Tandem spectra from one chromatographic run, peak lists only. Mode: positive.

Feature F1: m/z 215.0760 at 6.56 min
#MZ	rel. int. [%]
128.0598	6
128.0678	5
129.0711	4
141.0712	19
142.0742	5
143.0844	8
153.0695	4
155.0849	4
156.0962	6
185.0610	28
200.0842	100
201.0917	5

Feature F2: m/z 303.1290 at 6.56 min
#MZ	rel. int. [%]
171.1171	22
175.0747	16
189.0529	31
189.0918	75
207.1162	16
221.1365	15
225.1317	54
227.1052	15
239.1408	15
243.1380	63
249.1271	83
267.1385	100
268.1435	17
285.1516	56

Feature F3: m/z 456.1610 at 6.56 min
#MZ	rel. int. [%]
149.0232	9
189.0539	5
207.0659	49
265.1080	100
266.1131	16
277.0733	4
335.1159	5
369.1399	14
421.1541	6

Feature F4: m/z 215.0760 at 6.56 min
#MZ	rel. int. [%]
128.0625	29
128.0685	13
129.0709	11
141.0706	48
142.0836	6
143.0825	9
153.0721	7
154.0796	9
156.0945	26
157.1035	6
185.0577	9
185.0674	19
200.0835	100
201.0848	8

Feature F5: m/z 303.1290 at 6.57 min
#MZ	rel. int. [%]
157.0983	17
189.0526	36
189.0641	21
189.0910	72
206.1141	17
221.1303	18
225.1275	45
239.1395	14
243.1379	47
249.1283	45
252.1165	23
267.1380	100
267.1502	20
285.1493	45

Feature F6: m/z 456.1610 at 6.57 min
#MZ	rel. int. [%]
149.0252	5
189.0583	5
207.0653	23
265.1080	100
266.1100	11
277.0768	5
325.1501	8
369.1282	5
369.1426	13

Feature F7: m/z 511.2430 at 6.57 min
#MZ	rel. int. [%]
114.0906	50
114.0982	71
211.1743	54
212.1690	67
267.1224	84
279.0698	54
309.2574	56
350.1592	96
380.2840	53
429.1051	56
430.1287	68
440.8527	58
472.0312	100
493.2394	60

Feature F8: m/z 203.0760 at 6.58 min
#MZ	rel. int. [%]
119.0848	21
128.0618	24
129.0686	64
141.0709	41
142.0767	91
155.0490	28
157.1002	21
162.0471	24
163.0550	30
167.0871	28
169.0704	21
170.0759	58
185.0972	74
203.0756	100

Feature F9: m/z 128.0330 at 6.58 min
#MZ	rel. int. [%]
76.0309	4
78.0487	13
102.0472	100
103.0506	11
126.0464	11

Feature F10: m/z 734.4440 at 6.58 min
#MZ	rel. int. [%]
89.0637	9
99.0436	70
133.0824	16
177.1116	16
189.1160	11
231.1603	16
249.1282	12
249.1397	12
263.1589	13
391.2370	19
400.1682	11
717.4337	100
718.4304	16
719.4460	15

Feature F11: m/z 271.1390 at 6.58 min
#MZ	rel. int. [%]
128.0607	35
142.0787	29
143.0801	16
143.0867	57
143.0946	16
156.0929	42
171.0798	100
171.1169	19
185.0979	20
189.0930	52
197.0986	20
203.1159	36
215.1046	16
253.1585	17

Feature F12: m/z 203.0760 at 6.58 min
#MZ	rel. int. [%]
105.0719	17
128.0630	22
129.0684	28
141.0689	45
142.0782	100
143.0911	14
147.0847	11
157.1033	12
159.0834	8
162.0467	19
163.0501	17
175.0771	22
185.0957	28
185.1039	20

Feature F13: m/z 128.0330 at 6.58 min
#MZ	rel. int. [%]
78.0451	10
102.0467	100
126.0445	9
126.0509	6

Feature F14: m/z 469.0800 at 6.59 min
#MZ	rel. int. [%]
114.0886	29
114.0947	25
148.1531	9
187.0005	100
207.0614	8
219.1626	8
252.1631	9
265.1076	35
266.1143	11
266.2159	14
283.1754	11
340.2600	8
387.1410	9
435.3556	17

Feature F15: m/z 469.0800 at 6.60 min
#MZ	rel. int. [%]
103.0451	7
114.0931	56
121.0975	8
187.0038	100
207.0626	7
250.2008	9
265.1096	33
267.2104	8
309.2639	8
378.3101	11
379.2975	9
382.0855	8
434.2375	7
451.1120	11

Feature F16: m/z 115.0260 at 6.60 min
#MZ	rel. int. [%]
61.0053	8
61.0089	11
65.0382	18
73.0099	10
75.0152	20
88.0286	8
89.0401	100
90.0473	19
91.9297	13

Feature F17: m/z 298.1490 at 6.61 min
#MZ	rel. int. [%]
131.0883	45
157.1026	67
160.0748	42
169.0674	85
182.0938	54
183.0793	50
197.0927	100
197.1034	97
200.1073	41
211.1143	49
212.0805	42
213.1323	41
253.1586	84
281.1475	41

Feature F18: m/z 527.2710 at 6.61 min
#MZ	rel. int. [%]
463.2951	100
464.2916	16
464.3110	17

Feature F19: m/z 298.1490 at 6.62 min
#MZ	rel. int. [%]
131.0873	46
157.1053	70
169.0630	44
169.0714	50
182.0948	63
185.1069	42
195.1135	59
197.0957	100
200.1139	90
212.1118	68
213.1269	68
221.1428	40
238.1378	39
253.1645	62

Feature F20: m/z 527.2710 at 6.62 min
#MZ	rel. int. [%]
229.0594	5
463.2944	100
463.3125	23
464.2979	36
527.2651	13

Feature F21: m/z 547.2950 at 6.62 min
#MZ	rel. int. [%]
114.0901	87
131.0502	45
170.1313	100
212.1207	46
265.1114	65
280.2039	70
311.1584	44
334.0956	62
378.1030	69
383.1991	59
483.8547	55
503.2490	48
511.2444	47

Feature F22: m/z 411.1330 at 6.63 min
#MZ	rel. int. [%]
79.0605	7
114.0909	9
131.0416	7
149.0220	8
193.1537	10
346.1889	12
349.1600	12
370.1724	100
371.1220	8
371.1724	9
371.1883	13
393.1393	25
393.1584	37
394.1547	10

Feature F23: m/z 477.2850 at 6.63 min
#MZ	rel. int. [%]
149.0234	71
196.1894	16
207.0620	58
207.0727	100
239.1177	21
251.0931	18
253.1578	18
280.2017	24
295.1223	25
385.0955	19
416.2162	16
420.1993	19
443.1326	69
477.2903	65

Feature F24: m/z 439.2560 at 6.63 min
#MZ	rel. int. [%]
149.0257	44
207.0663	19
207.0797	28
210.0963	13
211.1335	12
221.1328	14
256.2301	100
257.2300	15
265.1078	43
277.0739	20
283.2097	12
296.2014	12
327.2042	18
439.2501	28

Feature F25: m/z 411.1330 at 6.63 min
#MZ	rel. int. [%]
114.0917	11
119.0909	7
149.0248	14
166.1213	7
226.2214	6
270.2194	6
313.1165	7
335.2312	6
367.1619	6
370.1725	100
371.1234	13
371.1752	19
393.1480	69
397.3070	8

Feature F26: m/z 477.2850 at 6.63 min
#MZ	rel. int. [%]
114.0950	67
149.0175	46
149.0248	59
207.0619	40
207.0732	100
238.2262	31
283.0785	28
284.2058	27
320.1469	31
396.1527	36
399.1108	34
416.2279	27
448.7038	33
477.2836	72

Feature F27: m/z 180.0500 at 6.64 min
#MZ	rel. int. [%]
113.0393	4
127.0532	9
140.0525	15
151.0554	17
152.0614	100
153.0695	37
154.0666	14
166.0648	9
178.0661	13

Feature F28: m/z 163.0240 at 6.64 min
#MZ	rel. int. [%]
89.0394	17
113.0374	27
137.0388	100
137.0467	31
161.0370	45
161.0481	20

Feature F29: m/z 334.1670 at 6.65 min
#MZ	rel. int. [%]
77.0390	47
109.1010	42
119.0924	51
121.0987	41
134.0660	42
135.0800	40
137.0960	64
149.0257	100
163.1090	56
166.0598	47
206.1093	40
221.1198	48
277.0636	50
317.2137	40

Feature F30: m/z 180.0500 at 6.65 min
#MZ	rel. int. [%]
127.0516	4
127.0599	4
140.0504	10
151.0552	13
152.0623	100
153.0694	34
154.0682	15
166.0657	10
178.0679	8

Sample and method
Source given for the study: cover crops
Preparation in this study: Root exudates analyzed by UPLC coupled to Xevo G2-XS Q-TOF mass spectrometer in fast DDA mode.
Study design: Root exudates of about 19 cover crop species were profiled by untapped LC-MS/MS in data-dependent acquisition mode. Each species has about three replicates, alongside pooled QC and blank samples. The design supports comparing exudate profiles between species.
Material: root exudate
Study: CoverCrop RootExudates LCMS/MS DDA
Accession: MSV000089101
